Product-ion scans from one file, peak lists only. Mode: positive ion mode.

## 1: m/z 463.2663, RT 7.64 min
++++, >50% at m/z 463.2663.

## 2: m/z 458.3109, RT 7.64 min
++++, >50% at m/z 458.3109.

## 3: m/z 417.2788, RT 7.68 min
++++, >50% at m/z 417.2788.

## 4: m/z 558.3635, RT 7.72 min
++++, >50% at m/z 558.3635.

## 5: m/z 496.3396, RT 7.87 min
++++, >50% at m/z 496.3396.

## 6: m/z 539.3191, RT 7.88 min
++++, >50% at m/z 539.3191.

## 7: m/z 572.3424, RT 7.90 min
++++, >50% at m/z 572.3423.

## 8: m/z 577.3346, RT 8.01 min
++++, >50% at m/z 577.3346.

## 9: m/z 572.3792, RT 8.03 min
++++, >50% at m/z 572.3792.

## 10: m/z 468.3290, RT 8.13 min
++++, >50% at m/z 409.2730,184.9853,435.2499.
+++, 20-50% at m/z 139.9877,311.2574,452.2764,382.2585,144.9820,138.0660,465.2606,140.0680,182.9849,461.2655,124.0870,186.9807,428.3365,468.3290,410.2747,337.2731,146.9801.
++, 5-20% at m/z 435.2882,335.2573,181.1220,407.2574,141.9585,141.9832,383.2593,171.1490,417.2391,408.2640,154.0609,140.9956,447.2490,436.2534,194.1173,223.9880.

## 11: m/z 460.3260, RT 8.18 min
++++, >50% at m/z 460.3260.

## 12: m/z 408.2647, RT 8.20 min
++++, >50% at m/z 181.1221,184.9853,139.9877.
+++, 20-50% at m/z 144.9820,408.2650,124.0870,182.9850,140.0680,138.0661,186.9807,146.9801,391.2623,141.9832.
++, 5-20% at m/z 141.9585,171.1489,140.9956,154.0609,223.9881,141.1133,182.1255,194.1173,143.9588,163.1115,125.9862,146.0810,297.2420,167.0127,127.0390,156.0419,239.1638.

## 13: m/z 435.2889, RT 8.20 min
++++, >50% at m/z 435.2889.

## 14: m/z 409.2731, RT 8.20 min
++++, >50% at m/z 409.2731.

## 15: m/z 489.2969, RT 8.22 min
++++, >50% at m/z 489.2969.

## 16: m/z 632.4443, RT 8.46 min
++++, >50% at m/z 632.4443.

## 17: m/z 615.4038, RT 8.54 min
++++, >50% at m/z 393.2789.
+++, 20-50% at m/z 375.2687,394.2824.
++, 5-20% at m/z 392.2711,376.2720,184.9857,615.4045,581.3997,299.2007,144.9823,556.4426.
+, <5% at m/z 139.9880,599.4096,600.4684,395.2854.

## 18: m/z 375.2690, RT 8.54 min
++++, >50% at m/z 375.2690.

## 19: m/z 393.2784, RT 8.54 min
++++, >50% at m/z 393.2784.
++, 5-20% at m/z 392.2706.

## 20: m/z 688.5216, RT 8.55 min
++++, >50% at m/z 393.2791.
+++, 20-50% at m/z 375.2689,394.2826.
++, 5-20% at m/z 392.2713,639.4027,184.9858,376.2722,556.4428,615.4038,144.9824,600.4689,581.3996,139.9881,512.4166,299.2009,688.5223,644.4952,616.4095,617.4187,599.4100,138.0665.
+, <5% at m/z 640.4059,124.0873,655.3975,395.2856,186.9812.

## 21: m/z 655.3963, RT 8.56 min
++++, >50% at m/z 655.3964.

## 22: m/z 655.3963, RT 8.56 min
++++, >50% at m/z 655.3977.
+++, 20-50% at m/z 96.8584.
++, 5-20% at m/z 539.3177,96.8651,597.3621,447.2563.
+, <5% at m/z 433.2410,549.3211,292.3425,447.7319,194.9929,614.0801,452.2120.

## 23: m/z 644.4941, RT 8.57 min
++++, >50% at m/z 644.4941.

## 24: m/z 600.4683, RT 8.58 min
++++, >50% at m/z 600.4684.

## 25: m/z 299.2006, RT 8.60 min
++++, >50% at m/z 299.2006.

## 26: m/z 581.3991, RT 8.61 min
++++, >50% at m/z 581.3991.

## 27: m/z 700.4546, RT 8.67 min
++++, >50% at m/z 700.4546.

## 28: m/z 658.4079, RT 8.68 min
++++, >50% at m/z 658.4079.

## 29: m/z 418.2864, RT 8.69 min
++++, >50% at m/z 418.2864.

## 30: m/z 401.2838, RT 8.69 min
++++, >50% at m/z 401.2838.

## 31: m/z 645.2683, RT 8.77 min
++++, >50% at m/z 645.2690.
++, 5-20% at m/z 96.8604,75.0452,627.2591,89.0603,443.8882,217.7633,133.0875,73.0518.

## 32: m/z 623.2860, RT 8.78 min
++++, >50% at m/z 623.2860.

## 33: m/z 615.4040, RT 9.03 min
++++, >50% at m/z 600.4155,482.4038,526.4299,570.4561,601.4199,438.3777.
+++, 20-50% at m/z 615.4022,355.2831,259.2048,394.3515,144.9818,583.4124,184.9850,138.0658,337.2725,463.2807,527.4333,483.4072,350.3253,124.0868,571.4597.
++, 5-20% at m/z 140.0677,139.9875,146.9799,372.3097,299.1997,602.4241,181.1217,584.4156,599.4072,439.3816,263.2361,186.9804,393.2388,279.2310,154.0607.

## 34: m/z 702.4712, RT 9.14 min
++++, >50% at m/z 702.4712.

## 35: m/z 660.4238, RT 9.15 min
++++, >50% at m/z 660.4238.

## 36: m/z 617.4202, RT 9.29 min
++++, >50% at m/z 617.4202.

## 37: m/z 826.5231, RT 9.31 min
++++, >50% at m/z 826.5231.

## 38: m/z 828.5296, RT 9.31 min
++++, >50% at m/z 184.0739.
+++, 20-50% at m/z 86.0973.
++, 5-20% at m/z 125.0005.
+, <5% at m/z 60.0818.

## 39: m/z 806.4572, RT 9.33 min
++++, >50% at m/z 806.4572.

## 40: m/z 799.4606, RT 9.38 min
++++, >50% at m/z 799.4662.
+++, 20-50% at m/z 96.8604,95.0860,317.0191,93.0703,61.0297,69.0348,81.0708,98.9100,97.0294,202.1319,79.0550,83.0576.
